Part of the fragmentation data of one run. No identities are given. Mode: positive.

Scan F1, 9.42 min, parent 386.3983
strong (>30%): 300.3258 284.3312 282.3147
medium (5-30%): 384.4331 368.3852 338.3754 323.3372 301.3273 296.3393 285.3380

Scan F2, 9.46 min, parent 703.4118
strong (>30%): 671.3740 184.0755
medium (5-30%): 703.4147 701.4229 686.4198 483.2043 370.2330 279.0648 135.0828 121.1077

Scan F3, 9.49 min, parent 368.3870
strong (>30%): 368.3867
medium (5-30%): 366.3742 284.3284 114.0901
weak (<5%): 352.4014 324.1798 262.0878 233.1162 228.2404 135.1109

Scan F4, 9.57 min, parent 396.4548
strong (>30%): 396.4553
medium (5-30%): 380.4251 340.3859 328.3590 310.3440 296.3221 284.3253 200.1987 145.1015 119.0857

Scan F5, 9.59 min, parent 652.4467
strong (>30%): 607.3879 551.3268 495.2677 439.2009
medium (5-30%): 608.3851 552.3305 496.2687 440.2077 383.1395
weak (<5%): 553.3292

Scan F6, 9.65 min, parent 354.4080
strong (>30%): 354.4084
weak (<5%): 352.4062 352.3587 337.3579 336.3652 320.2169 265.1400 261.0642 130.1682 123.0822

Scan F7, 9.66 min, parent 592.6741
strong (>30%): 592.6712
medium (5-30%): 310.3048
weak (<5%): 590.6589 340.3906 327.3289 312.3589 311.3161 309.3295 285.3396 284.3297

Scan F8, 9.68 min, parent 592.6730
strong (>30%): 592.6736
medium (5-30%): 310.3122
weak (<5%): 590.6601 340.4027 327.3376 311.3123 309.3206 284.3347 282.2832 135.1159

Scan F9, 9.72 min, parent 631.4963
strong (>30%): 586.4395 530.3745 475.3170 474.3108
medium (5-30%): 587.4393 531.3814 419.2505 418.2488 362.1852
weak (<5%): 476.3202

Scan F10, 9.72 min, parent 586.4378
strong (>30%): 474.3120 418.2498
medium (5-30%): 586.4394 531.3809 530.3737 476.3163 475.3152 419.2512 362.1875
weak (<5%): 342.2125

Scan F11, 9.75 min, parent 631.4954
strong (>30%): 586.4390 530.3763 474.3106
medium (5-30%): 588.4456 587.4355 531.3741 475.3112 419.2450 418.2490 362.1858

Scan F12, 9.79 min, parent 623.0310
strong (>30%): 623.0322 558.0124 540.0052 477.9871
medium (5-30%): 475.9939 455.9854 415.9696 413.9763 393.9695 331.9534

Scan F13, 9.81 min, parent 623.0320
strong (>30%): 623.0311 558.0148 540.0056 477.9881
medium (5-30%): 475.9917 455.9814 415.9651 413.9731 393.9670 331.9534

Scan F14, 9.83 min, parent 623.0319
strong (>30%): 623.0322 540.0050 477.9897
medium (5-30%): 558.0139 475.9910 455.9852 415.9717 413.9794 393.9697 331.9539

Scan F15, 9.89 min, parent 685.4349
strong (>30%): 685.4304
medium (5-30%): 683.5082 629.3772 497.2690 236.0513 183.9969
weak (<5%): 630.3718 560.5076 355.2851 197.9670

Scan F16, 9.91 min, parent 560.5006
strong (>30%): 560.4978
medium (5-30%): 206.1916
weak (<5%): 558.4571 522.4224 279.1542 259.1551 208.2116 200.1153 146.0287 131.0941

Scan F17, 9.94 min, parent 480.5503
strong (>30%): 480.5472
medium (5-30%): 356.3856 328.3575 310.3470 296.3286
weak (<5%): 311.1302 284.3278 256.2909 255.0626 244.2647

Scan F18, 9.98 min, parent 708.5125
strong (>30%): 607.3904 551.3269 495.2650 439.2058
medium (5-30%): 663.4546 608.3872 552.3336 496.2700 440.2087 383.1367

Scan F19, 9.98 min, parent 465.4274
strong (>30%): 465.4228
medium (5-30%): 300.3219 200.9995
weak (<5%): 356.3956 352.3932 338.3850 308.2404 189.1647 167.1754 163.0482

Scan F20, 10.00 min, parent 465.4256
strong (>30%): 465.4269
medium (5-30%): 356.3932
weak (<5%): 463.2349 412.4132 356.3534 265.1799 263.0844 219.0630 155.0081 98.9899

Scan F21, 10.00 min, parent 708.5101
strong (>30%): 608.3900 607.3914 551.3326 495.2666 439.2070
medium (5-30%): 669.4022 664.4540 663.4489 661.4304 552.3317

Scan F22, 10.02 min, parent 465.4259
strong (>30%): 465.4273
medium (5-30%): 338.3747 297.2380
weak (<5%): 463.2837 356.3907 351.1738 304.9776 228.2387 186.0882 158.9720

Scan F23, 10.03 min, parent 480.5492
strong (>30%): 480.5477
medium (5-30%): 356.3870 328.3550 312.3571
weak (<5%): 329.3581 310.3450 256.2985 227.0634 219.0310 115.9639

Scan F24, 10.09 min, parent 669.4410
strong (>30%): 669.4379
medium (5-30%): 622.0272 311.2947 277.1398
weak (<5%): 482.2441 439.1829 371.1756 191.0268 177.0843 167.9914

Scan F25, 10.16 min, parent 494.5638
strong (>30%): 494.5642
medium (5-30%): 492.5548 381.7982 284.3420 270.3133 268.2954 254.2947 240.2763 226.8894 185.0988

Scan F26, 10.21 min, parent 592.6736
strong (>30%): 592.6732
medium (5-30%): 590.6523 310.3105
weak (<5%): 589.6617 363.1492 351.2190 328.0884 284.3276 266.1417 175.0146

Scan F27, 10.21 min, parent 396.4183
strong (>30%): 396.4162
medium (5-30%): 394.2135 328.3705 310.3447 228.2734 213.0552 169.0318 155.0911 133.1043 118.9683

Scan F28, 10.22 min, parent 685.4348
strong (>30%): 685.4359

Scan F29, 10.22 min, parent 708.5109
strong (>30%): 663.4514 608.3938 607.3890 552.3301 551.3264 495.2638
medium (5-30%): 664.4548 553.3345 496.2672 439.2015

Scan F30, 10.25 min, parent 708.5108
strong (>30%): 663.4529 608.3931 607.3899 552.3311 551.3271 495.2646
medium (5-30%): 664.4577 553.3341 496.2680 439.2024

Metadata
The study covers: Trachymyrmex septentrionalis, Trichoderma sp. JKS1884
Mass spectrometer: maXis
Time: day 0
Material: ants
Extract: dichloromethane:methanol 2:1
Treatment: untreated (dry)
Project: Trachymyrmex septentrionalis fungus garden - time-course colonization with JKS1884
